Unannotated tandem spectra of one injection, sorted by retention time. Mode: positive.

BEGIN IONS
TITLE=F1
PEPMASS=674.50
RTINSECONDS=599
355.126 80
429.090 25
652.407 29
656.336 23
657.341 100
658.357 29
663.409 63
664.414 55
669.316 34
671.336 53
END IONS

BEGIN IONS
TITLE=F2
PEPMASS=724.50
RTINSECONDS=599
371.098 27
393.082 17
701.371 100
702.377 46
707.444 44
708.444 30
713.343 25
715.338 28
717.371 33
718.369 18
END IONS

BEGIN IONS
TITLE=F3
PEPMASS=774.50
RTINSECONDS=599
755.326 62
757.365 89
758.235 81
758.378 58
759.384 100
761.398 93
762.412 90
768.496 57
770.935 58
771.881 78
END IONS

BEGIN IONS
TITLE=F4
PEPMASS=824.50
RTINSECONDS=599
801.389 87
804.499 77
804.995 77
805.431 82
806.413 70
815.923 88
816.102 74
816.308 76
818.482 71
824.490 100
END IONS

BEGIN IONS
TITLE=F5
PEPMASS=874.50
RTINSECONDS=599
853.285 100
853.528 71
858.988 47
861.439 45
862.306 69
864.507 48
868.519 68
870.295 47
870.527 54
870.923 51
END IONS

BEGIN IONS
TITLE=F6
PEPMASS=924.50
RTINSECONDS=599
905.061 68
908.575 57
908.811 79
909.074 100
909.311 77
910.343 63
912.321 64
913.490 53
917.812 55
919.326 56
END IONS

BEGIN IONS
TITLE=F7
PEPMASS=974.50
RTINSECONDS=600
956.335 54
960.084 52
964.350 89
964.601 71
964.845 100
967.080 51
968.103 53
968.358 51
968.588 67
971.355 62
END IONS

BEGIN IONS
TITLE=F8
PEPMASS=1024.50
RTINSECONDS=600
1002.103 75
1007.841 89
1010.105 71
1011.362 87
1014.126 76
1016.121 80
1016.362 86
1019.383 80
1019.616 100
1020.123 86
END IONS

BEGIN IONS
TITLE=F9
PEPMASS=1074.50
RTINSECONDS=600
1051.087 80
1051.334 78
1051.585 100
1051.836 59
1052.069 54
1052.623 51
1057.615 71
1062.482 66
1067.099 53
1070.565 52
END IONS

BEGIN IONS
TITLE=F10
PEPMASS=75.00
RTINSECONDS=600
53.003 13
53.038 7
55.054 15
59.050 100
60.050 8
60.082 11
61.038 20
69.044 20
70.043 7
72.079 8
END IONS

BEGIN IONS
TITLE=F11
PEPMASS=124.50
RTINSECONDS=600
58.064 68
59.048 32
59.071 19
65.038 27
70.065 23
72.080 33
73.063 27
77.039 19
107.072 19
118.084 100
END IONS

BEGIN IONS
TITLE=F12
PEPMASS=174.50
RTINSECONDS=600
73.064 38
91.053 31
123.115 35
130.062 72
132.081 31
133.061 33
135.042 44
149.022 86
162.112 100
163.038 53
END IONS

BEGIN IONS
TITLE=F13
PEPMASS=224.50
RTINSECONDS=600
73.064 23
145.102 24
149.024 88
159.065 31
205.157 73
207.166 24
215.129 22
217.109 27
218.212 100
220.180 30
END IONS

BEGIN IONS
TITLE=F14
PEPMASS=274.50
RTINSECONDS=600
57.069 3
85.027 15
121.026 3
130.046 3
149.022 100
150.025 13
205.087 9
227.123 9
241.099 4
255.111 10
END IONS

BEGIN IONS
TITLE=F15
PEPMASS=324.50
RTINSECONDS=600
191.081 24
212.093 17
227.117 20
241.097 44
255.114 84
256.112 21
283.110 51
301.121 100
302.125 24
315.135 17
END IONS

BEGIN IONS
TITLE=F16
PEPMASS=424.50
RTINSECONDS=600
112.896 50
221.087 61
377.111 55
403.165 83
409.058 100
409.192 78
411.228 68
413.263 50
415.255 65
417.206 53
END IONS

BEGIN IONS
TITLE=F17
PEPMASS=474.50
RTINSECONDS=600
133.088 32
147.066 38
341.018 100
342.020 36
429.096 47
445.122 96
446.125 40
447.123 32
455.165 38
462.155 32
END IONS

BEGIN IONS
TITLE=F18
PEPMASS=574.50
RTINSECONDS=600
89.059 16
133.085 23
329.212 33
347.224 100
348.224 29
365.235 62
551.277 17
558.291 21
563.239 33
567.268 23
END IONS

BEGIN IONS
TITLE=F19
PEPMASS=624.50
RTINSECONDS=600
355.071 45
356.074 27
603.221 26
610.185 100
611.191 62
611.292 32
612.175 50
613.324 35
617.465 31
619.394 27
END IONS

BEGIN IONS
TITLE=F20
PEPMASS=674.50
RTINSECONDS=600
133.085 38
355.125 100
429.086 39
655.323 35
657.354 52
663.418 46
664.419 42
669.310 41
669.363 38
671.327 39
END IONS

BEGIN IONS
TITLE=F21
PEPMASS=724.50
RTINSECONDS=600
371.098 42
698.783 17
699.288 15
701.374 100
702.375 33
707.439 55
708.444 35
713.323 34
715.351 39
717.360 19
END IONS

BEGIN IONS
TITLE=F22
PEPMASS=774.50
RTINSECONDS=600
751.463 47
752.463 49
754.480 45
757.364 54
758.378 43
759.384 44
761.398 100
762.403 55
768.483 95
771.673 45
END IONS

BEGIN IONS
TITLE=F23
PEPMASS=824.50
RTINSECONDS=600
801.406 97
802.092 76
803.407 97
804.418 66
805.416 100
806.423 71
815.467 96
816.502 74
818.458 68
821.492 80
END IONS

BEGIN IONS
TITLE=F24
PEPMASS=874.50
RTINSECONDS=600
851.714 68
852.329 63
853.277 76
854.303 64
859.469 100
860.333 70
863.535 63
864.497 70
867.297 70
871.516 65
END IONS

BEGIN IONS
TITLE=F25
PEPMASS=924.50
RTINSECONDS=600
900.541 50
902.551 64
905.068 80
907.286 66
908.366 67
908.551 57
908.814 100
909.074 53
909.560 67
915.560 78
END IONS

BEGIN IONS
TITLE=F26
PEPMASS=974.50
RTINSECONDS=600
961.354 70
964.099 60
964.350 100
964.609 71
964.845 88
965.093 83
965.352 61
966.555 75
967.860 67
968.094 60
END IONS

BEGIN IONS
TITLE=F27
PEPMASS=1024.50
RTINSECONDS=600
992.379 85
1001.371 82
1002.120 76
1002.618 78
1007.816 93
1015.870 80
1016.141 72
1019.875 89
1020.136 81
1020.388 100
END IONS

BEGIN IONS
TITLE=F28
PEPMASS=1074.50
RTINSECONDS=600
1051.070 55
1051.334 92
1051.576 81
1051.846 100
1058.986 54
1060.353 51
1061.828 60
1062.381 49
1066.821 59
1067.562 80
END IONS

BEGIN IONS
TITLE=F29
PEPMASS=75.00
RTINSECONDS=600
53.003 11
55.055 6
58.027 3
58.065 4
59.051 100
60.080 11
61.034 19
69.045 21
72.048 7
72.083 6
END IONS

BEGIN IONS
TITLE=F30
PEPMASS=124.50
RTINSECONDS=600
58.028 12
58.064 49
59.049 23
65.037 15
70.064 13
72.079 17
73.064 26
118.084 100
121.029 16
122.092 14
END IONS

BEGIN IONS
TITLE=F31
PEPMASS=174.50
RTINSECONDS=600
73.065 22
117.067 22
130.065 100
135.045 44
135.105 22
149.026 56
157.088 25
162.112 92
163.040 27
163.120 21
END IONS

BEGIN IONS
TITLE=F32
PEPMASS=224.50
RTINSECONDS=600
73.065 31
149.022 60
159.065 32
165.058 29
177.058 23
205.160 85
207.162 24
217.108 27
218.212 100
220.183 35
END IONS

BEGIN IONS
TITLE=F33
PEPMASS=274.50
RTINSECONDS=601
85.027 17
121.027 3
149.023 100
150.025 13
205.086 7
227.125 11
240.090 3
241.097 7
255.113 10
258.112 4
END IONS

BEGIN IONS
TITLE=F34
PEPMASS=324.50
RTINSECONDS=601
191.081 22
226.072 20
241.096 55
255.112 64
256.113 17
283.107 88
284.108 24
301.117 100
302.120 37
315.131 20
END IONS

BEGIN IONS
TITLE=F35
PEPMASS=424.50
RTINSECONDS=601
112.897 46
295.108 56
341.025 51
377.109 55
393.081 81
409.054 100
409.188 73
413.280 84
415.254 46
417.197 51
END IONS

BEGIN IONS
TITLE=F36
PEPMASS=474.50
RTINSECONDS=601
147.066 34
221.087 26
295.110 24
341.021 100
342.022 33
429.091 52
445.123 64
446.120 32
455.173 38
462.154 21
END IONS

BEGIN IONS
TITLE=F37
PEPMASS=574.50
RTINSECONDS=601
329.207 30
347.221 100
348.223 31
365.232 76
541.259 20
558.294 41
560.307 21
563.244 52
565.259 36
567.256 30
END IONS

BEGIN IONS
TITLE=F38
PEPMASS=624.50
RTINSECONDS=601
221.083 21
355.067 69
356.067 23
601.211 26
603.225 23
610.181 100
611.189 60
612.189 50
613.331 28
617.474 26
END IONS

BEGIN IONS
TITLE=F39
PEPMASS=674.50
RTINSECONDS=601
323.105 23
355.129 100
356.136 16
652.426 16
657.348 47
663.410 28
664.418 24
669.350 35
670.291 14
671.331 20
END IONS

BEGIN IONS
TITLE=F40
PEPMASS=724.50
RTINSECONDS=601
371.104 55
372.109 18
701.373 100
702.376 33
703.386 19
707.445 52
708.430 24
713.347 28
715.350 31
717.367 23
END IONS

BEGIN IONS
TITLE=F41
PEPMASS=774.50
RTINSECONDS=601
751.476 65
752.448 42
757.355 39
758.217 40
759.219 44
759.377 61
761.393 36
762.382 42
766.480 36
768.500 100
END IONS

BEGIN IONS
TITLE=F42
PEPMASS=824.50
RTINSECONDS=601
801.371 81
803.393 100
805.422 72
806.414 64
810.329 56
810.499 53
812.491 55
816.298 65
816.704 56
817.405 70
END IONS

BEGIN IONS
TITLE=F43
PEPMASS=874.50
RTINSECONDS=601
851.473 58
853.278 58
859.485 100
859.719 59
862.226 53
864.513 54
865.313 62
868.515 57
869.958 68
872.531 61
END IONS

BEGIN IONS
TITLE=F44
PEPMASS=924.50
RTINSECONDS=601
902.539 51
904.809 56
908.816 100
909.068 61
909.316 63
909.560 58
910.321 67
913.556 62
914.564 51
922.572 54
END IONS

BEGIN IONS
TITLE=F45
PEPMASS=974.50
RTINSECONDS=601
951.352 54
953.572 62
957.338 60
961.119 53
964.085 51
964.347 100
964.607 81
964.855 84
967.353 63
970.366 64
END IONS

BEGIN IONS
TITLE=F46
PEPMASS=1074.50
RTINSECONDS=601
1043.672 51
1051.065 59
1051.330 76
1051.576 100
1051.820 57
1052.070 68
1060.496 53
1061.066 50
1062.325 69
1065.569 61
END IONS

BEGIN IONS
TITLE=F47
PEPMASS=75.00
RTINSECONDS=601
53.000 14
53.038 10
55.019 5
55.052 6
56.051 6
59.049 100
60.082 8
61.038 14
69.043 19
70.064 12
END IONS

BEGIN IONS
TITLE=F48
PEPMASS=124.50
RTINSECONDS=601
58.066 55
59.050 32
59.073 16
65.040 14
70.067 20
72.080 11
73.065 24
107.082 10
118.088 100
121.031 15
END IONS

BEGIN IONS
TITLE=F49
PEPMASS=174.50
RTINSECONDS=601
107.050 19
130.065 100
131.072 22
133.065 17
135.045 32
149.023 35
158.096 19
162.112 51
163.041 24
163.123 17
END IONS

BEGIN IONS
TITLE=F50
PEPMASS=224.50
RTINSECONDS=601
73.065 23
149.025 76
159.067 32
160.994 21
165.058 31
205.161 72
207.164 33
215.127 34
218.212 100
220.183 24
END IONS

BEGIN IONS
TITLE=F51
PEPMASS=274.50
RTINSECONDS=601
85.028 21
149.024 100
150.027 12
205.085 6
212.093 5
226.077 6
227.124 14
240.089 4
241.098 17
255.113 17
END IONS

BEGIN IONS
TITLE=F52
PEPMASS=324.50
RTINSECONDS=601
191.083 23
226.075 28
241.099 83
242.103 17
255.115 64
283.109 100
284.112 31
301.120 100
302.124 34
315.135 17
END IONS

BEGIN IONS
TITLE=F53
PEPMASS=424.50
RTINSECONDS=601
133.085 100
185.116 71
377.106 67
393.081 85
399.200 56
409.056 97
409.183 61
413.260 60
417.207 57
419.173 57
END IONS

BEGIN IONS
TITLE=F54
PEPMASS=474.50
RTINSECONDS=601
147.065 45
221.084 37
281.050 35
341.019 87
369.128 35
429.090 75
430.094 35
445.120 100
446.121 46
455.174 37
END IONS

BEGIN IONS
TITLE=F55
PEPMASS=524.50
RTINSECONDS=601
133.085 38
177.112 30
221.084 27
281.053 100
282.053 34
331.228 25
415.037 26
503.105 30
509.273 32
519.149 39
END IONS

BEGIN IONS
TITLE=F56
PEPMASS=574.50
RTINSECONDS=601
133.085 26
329.215 38
347.223 100
348.222 17
365.231 55
558.287 32
559.309 17
563.252 32
565.266 37
567.282 23
END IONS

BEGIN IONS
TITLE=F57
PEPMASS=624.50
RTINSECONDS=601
355.070 59
608.388 32
610.189 100
611.188 60
611.316 27
612.186 48
613.326 22
617.473 27
619.391 22
620.388 21
END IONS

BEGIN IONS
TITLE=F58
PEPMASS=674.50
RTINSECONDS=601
323.100 33
355.128 100
647.383 26
653.342 24
655.334 24
657.341 34
659.349 24
663.413 24
664.405 35
669.343 36
END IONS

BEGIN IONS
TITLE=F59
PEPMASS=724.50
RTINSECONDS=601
371.101 87
393.083 30
701.378 100
702.365 49
703.373 30
707.443 53
708.445 27
713.337 39
715.364 37
717.361 38
END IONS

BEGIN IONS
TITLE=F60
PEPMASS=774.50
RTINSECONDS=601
751.465 63
752.467 47
757.354 41
759.382 52
760.385 37
761.383 51
764.417 36
768.490 100
769.499 46
771.376 31
END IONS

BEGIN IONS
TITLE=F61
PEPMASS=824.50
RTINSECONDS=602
801.385 74
803.385 84
804.496 51
804.999 49
805.416 58
806.436 100
813.719 54
815.479 58
816.310 75
816.509 58
END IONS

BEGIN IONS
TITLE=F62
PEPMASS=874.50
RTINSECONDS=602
849.766 76
852.271 72
853.031 79
857.896 72
858.995 88
859.505 100
860.737 77
863.432 82
868.501 85
872.547 85
END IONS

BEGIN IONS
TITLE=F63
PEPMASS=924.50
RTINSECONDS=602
904.550 87
907.341 70
907.791 67
908.557 100
909.070 81
911.830 64
914.335 66
914.548 77
915.037 63
919.059 83
END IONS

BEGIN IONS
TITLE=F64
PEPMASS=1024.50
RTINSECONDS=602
992.107 100
992.370 75
992.855 80
1001.405 70
1001.603 84
1014.358 69
1017.388 69
1017.927 79
1019.633 88
1019.866 71
END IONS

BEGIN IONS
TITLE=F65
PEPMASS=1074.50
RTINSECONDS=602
1051.077 52
1051.588 94
1051.834 100
1057.325 54
1061.080 61
1061.544 51
1062.619 54
1065.595 51
1066.553 54
1067.108 58
END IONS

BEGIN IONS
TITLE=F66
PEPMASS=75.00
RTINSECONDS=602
53.002 8
53.039 8
55.053 8
58.027 8
59.049 100
60.044 11
60.083 10
61.039 9
69.049 10
70.065 8
END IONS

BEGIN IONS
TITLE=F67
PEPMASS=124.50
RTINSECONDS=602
58.065 71
59.049 33
59.073 19
65.039 22
70.065 16
72.082 19
73.065 24
91.056 14
118.088 100
121.031 22
END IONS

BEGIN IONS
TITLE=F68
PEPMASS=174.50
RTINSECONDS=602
73.066 6
77.041 6
103.055 9
130.067 100
131.071 18
135.045 8
149.025 14
162.114 15
163.040 10
163.118 7
END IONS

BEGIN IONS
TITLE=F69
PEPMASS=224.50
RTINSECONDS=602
73.065 32
91.053 23
149.024 99
159.066 36
165.058 40
205.159 88
217.106 25
218.209 100
219.215 25
220.179 31
END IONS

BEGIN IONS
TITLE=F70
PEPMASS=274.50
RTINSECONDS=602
85.028 14
121.028 5
149.023 100
150.025 14
205.089 8
226.074 6
227.126 12
240.091 5
241.098 15
255.115 13
END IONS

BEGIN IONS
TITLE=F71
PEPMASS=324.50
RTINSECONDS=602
213.101 19
226.074 34
229.097 17
241.097 97
242.101 20
255.114 58
283.108 98
284.111 28
301.119 100
302.122 33
END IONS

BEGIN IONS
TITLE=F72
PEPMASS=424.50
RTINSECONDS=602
133.086 46
185.118 43
221.084 48
305.154 38
377.115 50
393.085 75
409.061 71
409.188 100
415.244 69
417.203 90
END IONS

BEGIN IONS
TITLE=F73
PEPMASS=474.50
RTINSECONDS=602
147.064 26
221.085 28
341.016 100
342.016 29
369.117 28
429.084 33
445.117 62
446.123 30
453.206 38
455.177 34
END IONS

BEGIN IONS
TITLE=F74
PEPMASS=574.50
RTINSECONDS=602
133.087 29
329.212 30
347.224 100
365.235 78
541.268 25
558.291 49
560.322 32
563.240 44
565.259 58
567.279 40
END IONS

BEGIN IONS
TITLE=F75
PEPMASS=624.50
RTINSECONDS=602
355.072 49
604.359 19
610.188 100
611.192 47
612.183 59
613.184 24
613.325 19
614.197 17
617.471 18
620.388 19
END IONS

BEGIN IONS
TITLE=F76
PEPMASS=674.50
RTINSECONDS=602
323.101 22
355.124 100
429.086 19
647.380 21
655.313 20
657.341 26
663.414 26
664.406 45
669.307 18
672.333 18
END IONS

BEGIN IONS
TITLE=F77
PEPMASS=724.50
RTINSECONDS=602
371.102 75
393.077 22
699.285 24
701.364 100
702.384 40
707.450 41
708.445 40
713.339 29
715.363 30
717.363 36
END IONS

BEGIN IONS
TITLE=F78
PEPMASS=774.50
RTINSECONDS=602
751.481 51
752.472 43
757.363 44
758.220 40
759.387 50
760.222 35
760.379 37
761.404 40
765.296 44
768.499 100
END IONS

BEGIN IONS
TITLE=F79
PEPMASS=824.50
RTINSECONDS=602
803.418 79
805.417 77
807.394 59
807.726 61
808.721 56
814.945 59
816.114 100
816.310 58
816.505 72
824.508 62
END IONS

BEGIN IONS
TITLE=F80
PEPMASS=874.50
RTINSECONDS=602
853.284 100
856.301 68
859.495 86
860.337 73
864.297 78
867.901 69
869.949 71
870.542 67
871.537 73
872.541 86
END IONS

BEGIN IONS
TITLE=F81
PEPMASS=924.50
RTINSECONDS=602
897.535 55
904.040 56
904.560 76
904.806 78
907.336 58
909.073 72
909.325 76
911.555 55
914.549 100
918.560 66
END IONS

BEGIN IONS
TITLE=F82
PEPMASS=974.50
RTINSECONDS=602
951.576 88
953.332 68
958.340 66
958.554 66
960.049 72
964.104 68
964.345 100
964.604 65
968.352 85
970.581 69
END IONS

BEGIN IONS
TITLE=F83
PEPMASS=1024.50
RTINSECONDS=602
992.356 73
992.872 72
1001.110 75
1010.361 77
1015.866 75
1018.297 73
1019.380 77
1019.896 100
1020.129 83
1020.620 100
END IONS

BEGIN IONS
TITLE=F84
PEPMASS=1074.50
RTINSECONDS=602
1051.099 90
1051.322 100
1051.596 79
1056.082 60
1056.881 58
1060.832 56
1063.129 56
1066.842 54
1068.633 70
1071.167 51
END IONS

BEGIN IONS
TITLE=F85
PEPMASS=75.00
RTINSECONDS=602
53.002 10
57.057 7
58.067 7
59.052 100
61.027 6
61.040 14
69.045 23
70.066 7
72.081 7
73.066 13
END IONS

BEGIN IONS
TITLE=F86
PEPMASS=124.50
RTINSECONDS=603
55.055 12
58.065 56
59.050 25
59.073 20
65.039 15
70.066 20
73.065 27
77.038 14
118.087 100
121.033 18
END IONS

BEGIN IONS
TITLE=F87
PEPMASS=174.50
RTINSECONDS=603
103.052 10
130.064 100
131.067 17
135.044 10
135.102 6
149.023 14
162.112 26
163.038 11
163.117 6
171.148 6
END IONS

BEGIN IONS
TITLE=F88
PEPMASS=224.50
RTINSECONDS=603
73.063 29
149.023 99
159.066 28
165.055 32
205.158 85
215.134 22
217.110 32
218.210 100
219.173 21
220.181 24
END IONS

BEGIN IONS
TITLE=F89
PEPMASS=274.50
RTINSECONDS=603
85.027 11
121.029 3
149.022 100
150.025 10
205.085 7
225.063 4
226.074 4
227.126 9
241.097 12
255.115 7
END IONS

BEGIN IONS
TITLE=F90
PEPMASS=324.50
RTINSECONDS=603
213.101 20
226.075 29
229.097 18
241.099 93
242.102 23
255.113 56
283.110 100
284.113 24
301.120 99
302.124 28
END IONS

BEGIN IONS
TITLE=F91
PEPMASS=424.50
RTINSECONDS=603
133.089 40
185.118 100
201.116 45
393.085 65
403.183 63
405.162 45
409.059 62
409.187 53
415.266 37
417.205 67
END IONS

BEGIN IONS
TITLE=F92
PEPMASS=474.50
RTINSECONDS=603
221.084 41
341.017 84
369.127 34
429.093 65
445.120 100
446.129 46
447.126 45
453.210 31
455.175 35
459.180 31
END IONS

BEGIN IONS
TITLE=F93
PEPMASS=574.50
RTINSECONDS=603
133.086 22
329.213 29
347.224 100
365.235 57
543.289 22
551.255 24
558.289 31
563.253 34
565.263 33
567.269 32
END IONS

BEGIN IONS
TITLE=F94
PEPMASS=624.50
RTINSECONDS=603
355.071 77
356.072 27
601.211 27
608.393 39
610.189 100
611.188 72
612.187 74
613.189 25
613.322 32
620.388 32
END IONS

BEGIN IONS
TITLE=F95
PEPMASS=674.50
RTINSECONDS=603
323.100 23
355.126 100
356.130 23
429.088 19
647.378 24
657.349 28
660.401 20
663.422 30
664.410 34
669.316 20
END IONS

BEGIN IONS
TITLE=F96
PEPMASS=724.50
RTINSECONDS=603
371.097 100
701.366 100
702.372 43
703.392 27
707.439 49
708.435 26
713.336 25
714.344 25
715.343 35
717.369 24
END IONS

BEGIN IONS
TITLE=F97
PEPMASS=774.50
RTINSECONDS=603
751.463 100
752.478 47
757.361 59
758.217 41
759.232 40
759.387 94
761.392 49
768.496 95
769.497 37
770.493 41
END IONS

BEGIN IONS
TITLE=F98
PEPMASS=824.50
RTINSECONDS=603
801.383 58
804.496 46
805.422 100
807.407 54
815.470 58
815.898 50
816.315 55
816.701 53
818.903 46
819.096 47
END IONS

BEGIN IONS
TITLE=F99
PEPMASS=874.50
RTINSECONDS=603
860.325 83
860.933 93
865.899 63
867.309 68
867.915 81
868.507 63
869.437 100
870.309 75
871.028 66
872.543 82
END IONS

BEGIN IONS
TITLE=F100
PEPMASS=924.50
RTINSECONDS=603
903.538 67
904.311 73
904.794 80
905.509 76
908.293 78
908.559 73
909.081 100
909.336 80
911.551 67
919.535 66
END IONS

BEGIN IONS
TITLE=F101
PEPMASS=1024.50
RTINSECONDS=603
1002.343 67
1005.584 60
1007.152 58
1012.065 56
1014.857 57
1015.611 64
1016.351 76
1017.851 76
1020.391 100
1020.613 85
END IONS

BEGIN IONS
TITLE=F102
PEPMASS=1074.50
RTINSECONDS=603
1050.579 91
1050.856 58
1051.331 62
1051.586 100
1052.089 54
1052.570 51
1057.107 53
1061.598 56
1061.847 52
1062.335 65
END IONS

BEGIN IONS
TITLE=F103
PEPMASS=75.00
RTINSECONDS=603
53.004 10
53.039 14
56.050 9
58.031 7
59.051 100
60.059 7
61.039 22
69.044 27
70.065 14
73.066 7
END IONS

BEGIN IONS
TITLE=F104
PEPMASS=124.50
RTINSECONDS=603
58.064 71
59.048 37
59.071 24
65.038 25
73.064 36
79.054 16
108.080 14
118.085 100
120.080 16
122.096 17
END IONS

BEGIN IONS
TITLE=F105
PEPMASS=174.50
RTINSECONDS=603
73.063 5
77.040 6
103.052 7
130.065 100
131.068 17
135.044 7
135.103 7
149.022 16
162.110 15
163.038 8
END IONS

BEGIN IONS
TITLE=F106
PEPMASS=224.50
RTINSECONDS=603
73.063 24
149.023 74
158.029 21
159.065 37
203.126 21
205.157 65
207.165 26
217.107 44
218.211 100
220.180 36
END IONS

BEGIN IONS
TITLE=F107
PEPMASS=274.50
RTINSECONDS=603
85.029 15
121.029 4
149.025 100
150.028 17
205.088 8
226.078 4
227.123 11
241.100 14
255.113 13
269.153 4
END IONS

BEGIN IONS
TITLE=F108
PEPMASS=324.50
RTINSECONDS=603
212.096 21
213.102 21
226.076 39
241.099 95
242.103 19
255.115 52
283.111 100
284.114 25
301.122 98
302.123 27
END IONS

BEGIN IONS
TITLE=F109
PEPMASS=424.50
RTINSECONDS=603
149.022 54
177.115 53
393.086 88
403.184 86
409.063 69
409.175 92
410.180 52
411.165 70
413.272 55
417.211 100
END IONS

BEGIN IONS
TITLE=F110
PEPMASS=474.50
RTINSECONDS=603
133.086 32
147.065 33
341.018 100
429.091 53
445.121 64
446.121 39
453.204 43
455.171 46
464.186 34
471.203 28
END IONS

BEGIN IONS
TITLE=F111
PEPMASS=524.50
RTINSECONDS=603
133.085 24
147.064 27
281.051 100
282.051 29
331.223 25
415.038 27
503.111 23
504.102 29
507.223 29
519.142 29
END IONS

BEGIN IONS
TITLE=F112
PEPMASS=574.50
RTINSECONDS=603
133.087 31
177.112 28
347.223 100
348.229 29
365.233 76
558.299 41
560.331 33
563.248 47
565.265 38
567.266 29
END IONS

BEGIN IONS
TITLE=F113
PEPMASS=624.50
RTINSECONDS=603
355.073 57
356.074 21
608.387 22
610.187 100
611.191 54
611.302 26
612.188 40
613.197 28
613.328 29
617.476 20
END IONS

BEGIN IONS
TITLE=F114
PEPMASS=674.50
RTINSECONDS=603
323.102 26
355.130 100
356.133 31
653.315 22
657.348 35
658.380 24
663.423 27
664.413 36
669.320 34
671.322 26
END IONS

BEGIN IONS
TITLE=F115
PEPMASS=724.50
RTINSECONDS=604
371.098 96
699.282 25
701.374 100
702.376 39
703.240 24
704.255 23
707.436 66
708.439 29
715.359 43
717.373 28
END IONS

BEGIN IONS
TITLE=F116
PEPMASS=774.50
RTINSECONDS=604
751.471 68
752.462 49
757.361 44
759.370 86
760.210 44
761.394 64
762.390 41
768.493 100
769.495 54
772.294 41
END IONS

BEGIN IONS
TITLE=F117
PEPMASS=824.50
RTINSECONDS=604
801.389 100
804.495 73
805.424 80
806.440 100
810.481 71
815.420 68
816.100 85
816.311 95
816.502 77
821.501 68
END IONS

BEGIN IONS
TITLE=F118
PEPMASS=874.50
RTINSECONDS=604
853.278 79
857.319 73
857.924 72
860.721 96
860.939 66
866.942 68
868.776 68
870.526 100
871.024 66
871.533 63
END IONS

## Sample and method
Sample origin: Homo sapiens
Instrument: TripleTOF 5600+
Method: SWATH positive mode
Clinical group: NASH with hepatocellular carcinoma
Material: serum
Study: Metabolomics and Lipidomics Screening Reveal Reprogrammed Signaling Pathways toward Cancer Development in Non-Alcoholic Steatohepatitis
